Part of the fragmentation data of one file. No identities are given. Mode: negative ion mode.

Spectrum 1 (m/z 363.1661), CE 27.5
59.0125 = 1.00

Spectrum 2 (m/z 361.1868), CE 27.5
55.0176 = 0.01
57.0332 = 0.01
58.0046 = 0.01
59.0125 = 0.12
69.0333 = 0.01
71.0125 = 0.14
72.9918 = 0.02
73.0282 = 0.03
74.0235 = 0.01
83.0125 = 0.03
85.0282 = 0.05
87.0075 = 0.01
89.0231 = 0.01
95.0126 = 0.01
99.0076 = 0.01
101.0232 = 0.07
111.0078 = 0.01
112.0156 = 0.01
113.0234 = 0.03
119.0338 = 0.01
125.0232 = 0.01
153.1273 = 0.02
181.1231 = 0.01
199.1333 = 0.21
200.1367 = 0.01
211.1330 = 0.01
343.1754 = 0.03
361.1867 = 1.00

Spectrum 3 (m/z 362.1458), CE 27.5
59.0125 = 1.00
140.0707 = 0.71
141.0737 = 0.03

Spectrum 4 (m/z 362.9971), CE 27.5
57.0332 = 0.03
85.0283 = 0.16
87.0075 = 0.26
111.0077 = 0.93
112.0110 = 0.02
115.0026 = 0.04
129.0186 = 0.05
133.0134 = 0.08
173.0084 = 0.05
191.0190 = 1.00
192.0227 = 0.03

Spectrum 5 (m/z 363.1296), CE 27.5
57.0331 = 0.03
59.0125 = 0.23
71.0125 = 0.23
72.9917 = 0.06
73.0281 = 0.02
75.0074 = 0.27
85.0282 = 0.31
87.0074 = 0.10
89.0231 = 0.07
95.0127 = 0.08
99.0076 = 0.14
103.0023 = 0.04
113.0233 = 0.46
113.0596 = 0.61
114.0630 = 0.03
115.0021 = 0.02
117.0183 = 0.05
129.0182 = 0.03
175.0238 = 0.03
205.0712 = 0.03
231.0504 = 0.04
249.0613 = 0.48
267.0719 = 1.00
268.0754 = 0.05
363.1294 = 0.88

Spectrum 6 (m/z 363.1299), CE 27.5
57.0332 = 0.04
59.0125 = 0.29
69.0331 = 0.03
71.0125 = 0.35
72.9918 = 0.06
73.0282 = 0.03
75.0075 = 0.20
85.0282 = 0.35
87.0075 = 0.13
89.0232 = 0.13
95.0124 = 0.06
99.0076 = 0.13
101.0232 = 0.05
103.0023 = 0.03
113.0233 = 0.43
113.0597 = 0.29
115.0024 = 0.02
117.0182 = 0.05
129.0179 = 0.02
175.0237 = 0.03
183.1017 = 0.03
201.1126 = 0.02
205.0711 = 0.03
249.0612 = 0.13
267.0719 = 1.00
268.0757 = 0.05
363.1285 = 0.38

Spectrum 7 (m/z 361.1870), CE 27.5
55.0176 = 0.01
57.0332 = 0.02
59.0126 = 0.16
71.0125 = 0.15
72.9919 = 0.01
73.0283 = 0.02
74.0236 = 0.04
83.0126 = 0.03
85.0283 = 0.05
87.0074 = 0.01
89.0233 = 0.03
95.0125 = 0.01
96.9585 = 0.01
99.0073 = 0.02
101.0231 = 0.06
111.0074 = 0.01
113.0233 = 0.03
119.0338 = 0.01
139.1118 = 0.01
153.1269 = 0.01
181.1226 = 0.02
199.1333 = 0.15
200.1363 = 0.01
204.0651 = 0.01
211.1339 = 0.03
319.2122 = 0.02
343.1750 = 0.03
361.1866 = 1.00

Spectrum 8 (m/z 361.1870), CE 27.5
55.0176 = 0.01
57.0332 = 0.02
59.0126 = 0.16
71.0125 = 0.15
72.9919 = 0.01
73.0283 = 0.02
74.0236 = 0.04
83.0126 = 0.03
85.0283 = 0.05
87.0074 = 0.01
89.0233 = 0.03
95.0125 = 0.01
96.9585 = 0.01
99.0073 = 0.02
101.0231 = 0.06
111.0074 = 0.01
113.0233 = 0.03
119.0338 = 0.01
139.1118 = 0.01
153.1269 = 0.01
181.1226 = 0.02
199.1333 = 0.15
200.1363 = 0.01
204.0651 = 0.01
211.1339 = 0.03
319.2122 = 0.02
343.1750 = 0.03
361.1866 = 1.00

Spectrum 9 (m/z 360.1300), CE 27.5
59.0125 = 1.00
71.0127 = 0.11
79.9561 = 0.08
89.0229 = 0.06
96.9589 = 0.56
101.0236 = 0.04
123.0318 = 0.04
134.0369 = 0.05
138.0550 = 0.65
145.0280 = 0.05
148.0421 = 0.06
148.1350 = 0.04
166.0863 = 0.11
181.0866 = 0.04
193.0497 = 0.05
226.0819 = 0.09
300.1085 = 0.34

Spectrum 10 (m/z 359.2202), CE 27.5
59.0125 = 0.28
277.2172 = 1.00
278.2209 = 0.08
359.2203 = 0.19

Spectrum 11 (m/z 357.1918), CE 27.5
59.0125 = 1.00
71.0125 = 0.08
85.0283 = 0.03
101.0231 = 0.05
113.0230 = 0.03
161.0445 = 0.04

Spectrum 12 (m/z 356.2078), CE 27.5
124.0155 = 0.02
128.1070 = 0.03
130.0863 = 1.00
131.0898 = 0.03
139.0390 = 0.03
145.1012 = 0.04
149.0233 = 0.04
241.0503 = 0.02
269.0453 = 0.07
297.0400 = 0.08
312.0637 = 0.08
327.0872 = 0.12
342.1106 = 0.19
356.2076 = 0.71

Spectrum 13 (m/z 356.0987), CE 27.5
59.0125 = 0.02
106.0651 = 1.00
107.0685 = 0.03
108.0807 = 0.07
130.0863 = 0.10
150.0551 = 0.55
164.0709 = 0.10
192.0658 = 0.08
194.0451 = 0.27
236.0558 = 0.04
296.0776 = 0.02
356.0984 = 0.08

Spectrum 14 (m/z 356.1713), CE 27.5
59.0125 = 0.14
61.9870 = 1.00
79.9558 = 0.07
96.9590 = 0.23
100.9998 = 0.07
121.0280 = 0.25
135.0439 = 0.09
209.0179 = 0.07
209.2383 = 0.08
313.1036 = 0.26

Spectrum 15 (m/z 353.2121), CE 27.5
96.9589 = 0.02
163.1119 = 0.95
164.1152 = 0.06
177.0912 = 0.76
178.0945 = 0.05
353.2118 = 1.00

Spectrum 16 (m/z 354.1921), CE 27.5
96.9589 = 0.02
119.0492 = 0.04
128.1070 = 0.08
130.0863 = 1.00
131.0898 = 0.03
172.0970 = 0.07
354.1920 = 0.47

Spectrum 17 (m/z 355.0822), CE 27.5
59.0119 = 0.03
119.0492 = 0.19
121.0284 = 0.92
122.0314 = 0.03
163.0393 = 0.10
181.0654 = 0.04
225.0548 = 0.02
311.0923 = 1.00
312.0959 = 0.09
355.0823 = 0.45

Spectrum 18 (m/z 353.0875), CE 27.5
59.0125 = 0.02
85.0282 = 0.06
93.0333 = 0.02
135.0443 = 0.02
161.0234 = 0.02
173.0446 = 0.02
191.0553 = 1.00
192.0590 = 0.05

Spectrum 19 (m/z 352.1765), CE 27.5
58.0284 = 0.02
59.0126 = 0.03
81.0332 = 0.02
95.0490 = 0.02
128.1070 = 0.09
130.0863 = 1.00
131.0896 = 0.03
149.0599 = 0.03
172.0969 = 0.04
191.0556 = 0.05
290.1758 = 0.03
308.1867 = 0.14
334.1650 = 0.04
352.1763 = 0.35

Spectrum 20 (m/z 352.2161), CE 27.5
59.0125 = 0.07
61.9871 = 0.05
79.9562 = 0.10
95.9510 = 0.06
96.9589 = 0.88
152.0015 = 0.03
191.0552 = 0.04
308.1900 = 0.04
352.2161 = 1.00

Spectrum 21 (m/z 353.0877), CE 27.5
85.0282 = 0.08
87.0075 = 0.02
93.0334 = 0.03
161.0232 = 0.02
191.0554 = 1.00
192.0585 = 0.04

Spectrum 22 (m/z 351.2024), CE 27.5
59.0125 = 1.00
71.0125 = 0.02
96.9589 = 0.03
101.0232 = 0.02
291.1819 = 0.03

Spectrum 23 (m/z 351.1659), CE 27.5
59.0125 = 1.00

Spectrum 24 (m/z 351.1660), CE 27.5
59.0125 = 1.00
69.1637 = 0.02

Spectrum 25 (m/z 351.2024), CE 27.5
59.0125 = 1.00
71.0127 = 0.02
101.0235 = 0.02
291.1826 = 0.03

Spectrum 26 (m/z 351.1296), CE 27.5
57.0332 = 0.03
59.0125 = 0.19
68.9970 = 0.03
71.0125 = 0.18
72.9917 = 0.05
73.0282 = 0.02
75.0075 = 0.19
85.0282 = 0.21
87.0075 = 0.07
89.0233 = 0.05
95.0125 = 0.04
99.0076 = 0.10
101.0231 = 0.02
101.0596 = 1.00
102.0629 = 0.02
103.0025 = 0.03
113.0233 = 0.31
115.0025 = 0.04
117.0184 = 0.03
133.0283 = 0.05
134.0362 = 0.04
175.0237 = 0.06
177.0192 = 0.02
191.0552 = 0.03
249.0612 = 0.06
267.0713 = 0.03
333.1179 = 0.03
351.1295 = 0.76

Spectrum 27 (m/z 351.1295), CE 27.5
59.0125 = 0.12
71.0126 = 0.10
72.9918 = 0.04
75.0074 = 0.13
85.0282 = 0.15
87.0075 = 0.06
89.0234 = 0.03
95.0127 = 0.04
99.0075 = 0.09
101.0596 = 1.00
102.0630 = 0.03
103.0027 = 0.02
113.0233 = 0.22
117.0182 = 0.03
175.0241 = 0.03
231.0507 = 0.03
249.0613 = 0.21
267.0720 = 0.02
333.1184 = 0.03
351.1295 = 0.82

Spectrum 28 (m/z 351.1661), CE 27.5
59.0125 = 1.00

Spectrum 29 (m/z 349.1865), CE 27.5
59.0125 = 1.00
71.0125 = 0.20
73.0282 = 0.06
83.0124 = 0.03
85.0282 = 0.10
89.0231 = 0.03
96.9589 = 0.02
99.0075 = 0.02
101.0232 = 0.14
113.0233 = 0.07
161.0446 = 0.10
225.0435 = 0.03
307.1759 = 0.16

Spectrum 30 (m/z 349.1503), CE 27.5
59.0125 = 1.00
69.0332 = 0.05
71.0126 = 0.03
89.0232 = 0.02
99.0077 = 0.02
101.0235 = 0.02
185.0087 = 0.02

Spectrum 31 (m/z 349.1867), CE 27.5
55.0174 = 0.04
57.0331 = 0.04
58.0047 = 0.03
59.0125 = 0.96
71.0125 = 1.00
72.9918 = 0.05
73.0282 = 0.14
79.9559 = 0.05
83.0125 = 0.09
85.0282 = 0.33
87.0075 = 0.13
89.0231 = 0.54
95.0128 = 0.08
96.9588 = 0.09
99.0076 = 0.08
101.0232 = 0.69
113.0233 = 0.38
119.0338 = 0.29
131.0345 = 0.03
141.0911 = 0.14
159.0292 = 0.03
159.9751 = 0.03
161.0446 = 0.25
169.1223 = 0.13
179.0543 = 0.03
187.1327 = 0.05
225.0434 = 0.12
349.1862 = 0.80

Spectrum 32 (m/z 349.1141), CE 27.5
57.0331 = 0.03
59.0125 = 0.22
71.0126 = 0.24
72.9918 = 0.05
73.0281 = 0.02
75.0075 = 0.18
85.0282 = 0.20
87.0075 = 0.07
89.0231 = 0.08
95.0126 = 0.04
99.0076 = 0.10
99.0440 = 1.00
100.0472 = 0.03
101.0231 = 0.04
113.0233 = 0.20
117.0184 = 0.03
231.0502 = 0.03
249.0615 = 0.17
267.0725 = 0.03
349.1138 = 0.40

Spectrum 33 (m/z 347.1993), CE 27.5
59.0125 = 0.43
71.0125 = 0.18
171.1017 = 0.25
193.1226 = 0.17
293.2125 = 0.47
311.2216 = 1.00
312.2266 = 0.17

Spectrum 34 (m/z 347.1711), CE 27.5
55.0175 = 0.02
57.0331 = 0.03
58.0047 = 0.02
59.0125 = 0.36
71.0125 = 0.29
72.9917 = 0.03
73.0281 = 0.10
75.0074 = 0.01
83.0126 = 0.05
85.0283 = 0.12
85.9994 = 0.01
87.0074 = 0.02
89.0232 = 0.10
95.0126 = 0.02
96.9266 = 0.01
99.0076 = 0.03
101.0232 = 0.21
111.0074 = 0.01
113.0234 = 0.10
115.0751 = 0.01
119.0340 = 0.05
161.0450 = 0.04
167.1069 = 0.11
185.1176 = 0.07
217.0159 = 0.01
303.1818 = 0.02
329.1614 = 0.01
347.1709 = 1.00

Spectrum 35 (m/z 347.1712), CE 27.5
58.0046 = 0.03
59.0125 = 1.00
71.0126 = 0.61
72.9919 = 0.05
73.0282 = 0.02
83.0126 = 0.03
85.0283 = 0.12
87.0075 = 0.03
89.0232 = 0.59
95.0127 = 0.05
101.0232 = 0.41
113.0233 = 0.22
119.0339 = 0.29
131.0340 = 0.04
143.0342 = 0.04
161.0447 = 0.04
167.1069 = 0.48
168.1102 = 0.03
179.0550 = 0.04
347.1708 = 0.51

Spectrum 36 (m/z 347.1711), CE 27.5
57.0331 = 0.02
58.0045 = 0.05
59.0125 = 1.00
71.0125 = 0.81
72.9917 = 0.06
73.0281 = 0.02
83.0128 = 0.02
85.0282 = 0.15
87.0076 = 0.04
89.0232 = 0.84
95.0125 = 0.06
96.9588 = 0.03
99.0076 = 0.02
101.0232 = 0.44
113.0233 = 0.32
119.0338 = 0.35
131.0336 = 0.04
143.0338 = 0.04
149.0443 = 0.03
161.0445 = 0.04
167.1067 = 0.17
179.0548 = 0.06
347.1717 = 0.09

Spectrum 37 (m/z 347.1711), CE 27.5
57.0333 = 0.03
58.0047 = 0.04
59.0125 = 1.00
71.0125 = 0.76
72.9918 = 0.05
83.0126 = 0.03
85.0282 = 0.16
87.0076 = 0.04
89.0232 = 0.81
95.0127 = 0.05
99.0076 = 0.03
101.0232 = 0.43
113.0234 = 0.29
119.0338 = 0.36
131.0341 = 0.03
143.0342 = 0.04
149.0447 = 0.03
161.0441 = 0.05
167.1071 = 0.17
179.0551 = 0.09
347.1705 = 0.11

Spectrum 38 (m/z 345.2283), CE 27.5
57.0332 = 0.01
59.0124 = 0.01
69.0333 = 0.01
83.0488 = 0.02
85.0284 = 0.01
85.0647 = 0.05
97.0648 = 0.01
115.0755 = 0.04
125.0960 = 0.02
127.1117 = 0.03
155.1064 = 0.01
155.1433 = 0.01
165.1277 = 0.01
167.1435 = 0.01
171.1019 = 0.06
183.1382 = 0.06
193.1225 = 0.01
209.1179 = 0.01
211.1334 = 0.31
212.1370 = 0.02
229.1441 = 0.20
230.1473 = 0.01
309.2078 = 0.01
327.2168 = 0.01
345.2280 = 1.00

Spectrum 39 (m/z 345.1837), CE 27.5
59.0126 = 1.00
78.9581 = 0.09
98.8961 = 0.06
219.9240 = 0.07
231.1235 = 0.08
291.1971 = 0.28
294.7549 = 0.09
309.2068 = 0.43

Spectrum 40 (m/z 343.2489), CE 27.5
59.0126 = 0.01
99.0803 = 0.04
121.1012 = 0.07
125.0959 = 0.01
127.1117 = 0.01
133.0643 = 0.02
137.0964 = 0.01
139.1119 = 0.01
153.0188 = 0.04
168.0420 = 0.04
171.1018 = 0.45
172.1054 = 0.02
193.1223 = 0.07
211.1333 = 0.01
225.1494 = 0.10
243.1603 = 0.05
293.2113 = 0.03
343.2487 = 1.00

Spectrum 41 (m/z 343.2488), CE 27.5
59.0124 = 0.02
69.0332 = 0.01
70.0296 = 0.01
70.0335 = 0.01
71.0125 = 0.01
83.0489 = 0.01
97.0646 = 0.01
99.0803 = 0.07
121.1011 = 0.04
125.0957 = 0.01
127.1118 = 0.01
137.0960 = 0.01
139.1123 = 0.01
153.0183 = 0.01
165.1269 = 0.01
168.0422 = 0.01
171.1017 = 0.27
172.1051 = 0.01
175.1125 = 0.01
193.1227 = 0.11
211.1333 = 0.03
225.1491 = 0.16
226.1527 = 0.01
243.1599 = 0.05
293.2122 = 0.02
313.0361 = 0.01
325.2390 = 0.01
343.2487 = 1.00

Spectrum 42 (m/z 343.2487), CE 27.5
59.0124 = 0.02
121.1011 = 0.10
125.0962 = 0.02
127.1118 = 0.03
137.0961 = 0.02
139.1119 = 0.05
153.0182 = 0.02
171.1018 = 0.67
172.1056 = 0.03
313.0376 = 0.01
343.2487 = 1.00

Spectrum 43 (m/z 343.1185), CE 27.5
109.9997 = 0.11
125.0233 = 0.08
133.0648 = 0.32
137.9948 = 0.11
153.0184 = 1.00
154.0216 = 0.03
168.0419 = 0.68
169.0451 = 0.03
179.0340 = 0.03
183.0654 = 0.24
192.0056 = 0.04
207.0293 = 0.09
222.0526 = 0.06
237.0764 = 0.13
254.0423 = 0.06
298.0477 = 0.03
313.0715 = 0.16
328.0951 = 0.15
343.1186 = 0.06

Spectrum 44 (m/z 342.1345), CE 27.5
109.0284 = 0.02
133.0285 = 0.02
134.0363 = 0.07
135.0441 = 0.25
147.0441 = 0.12
148.0520 = 0.67
149.0581 = 0.04
161.0231 = 0.02
162.0548 = 0.01
162.0677 = 0.04
176.0344 = 0.07
177.0423 = 0.04
178.0502 = 0.45
179.0533 = 0.02
190.0501 = 0.19
192.0660 = 0.03
204.0655 = 0.01
283.0970 = 0.02
327.1111 = 0.20
328.1146 = 0.01
342.1344 = 1.00

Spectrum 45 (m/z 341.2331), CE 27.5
59.0125 = 0.05
69.0332 = 0.02
71.0125 = 0.02
83.0488 = 0.01
84.0204 = 0.09
89.0231 = 0.03
97.0282 = 0.04
97.0647 = 0.09
99.0439 = 0.02
101.0230 = 0.01
113.0232 = 0.01
119.0341 = 0.01
119.0852 = 0.01
125.0962 = 0.02
135.0806 = 0.01
171.1018 = 0.27
172.1053 = 0.01
179.0551 = 0.01
193.1228 = 0.13
194.1259 = 0.01
211.1335 = 0.02
221.1178 = 0.01
225.1490 = 0.17
226.1525 = 0.01
243.1597 = 0.08
253.1439 = 0.01
291.1977 = 0.02
341.2331 = 1.00

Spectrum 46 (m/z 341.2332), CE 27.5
59.0125 = 0.11
71.0125 = 0.07
84.0204 = 0.24
89.0232 = 0.07
97.0283 = 0.08
99.0440 = 0.07
101.0233 = 0.02
113.0231 = 0.03
119.0336 = 0.02
119.0859 = 0.04
125.0959 = 0.01
127.1119 = 0.02
135.0807 = 0.02
171.1018 = 0.66
172.1054 = 0.04
179.0554 = 0.02
291.1974 = 0.02
341.2331 = 1.00

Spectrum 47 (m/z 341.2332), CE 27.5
59.0125 = 0.07
71.0125 = 0.05
84.0204 = 0.17
89.0232 = 0.05
97.0282 = 0.10
97.0647 = 0.04
99.0437 = 0.03
101.0233 = 0.02
113.0233 = 0.01
119.0337 = 0.02
119.0855 = 0.03
127.1118 = 0.01
135.0806 = 0.02
137.0959 = 0.02
171.1018 = 0.54
172.1050 = 0.03
179.0561 = 0.02
193.1226 = 0.04
225.1491 = 0.06
239.1281 = 0.01
243.1598 = 0.03
253.1448 = 0.01
291.1964 = 0.07
341.2330 = 1.00

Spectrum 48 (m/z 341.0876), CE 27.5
134.0361 = 0.04
135.0441 = 1.00
136.0475 = 0.04
179.0341 = 0.91
180.0375 = 0.04
341.0850 = 0.04

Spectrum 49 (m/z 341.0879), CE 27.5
59.0125 = 0.03
71.0126 = 0.02
89.0231 = 0.02
134.0364 = 0.02
135.0442 = 0.76
136.0475 = 0.03
161.0237 = 0.02
179.0342 = 1.00
180.0376 = 0.05
341.0863 = 0.12

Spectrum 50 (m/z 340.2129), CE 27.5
128.1070 = 0.03
130.0863 = 1.00
131.0898 = 0.03
340.2126 = 0.61

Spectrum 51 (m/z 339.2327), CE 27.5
163.1119 = 1.00
164.1151 = 0.05
339.2327 = 0.52

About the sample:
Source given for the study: Portulaca oleracea
MS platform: Q Exactive
Data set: Reference metabolome of Portulaca oleracea, several tissues, redundant spectra removed
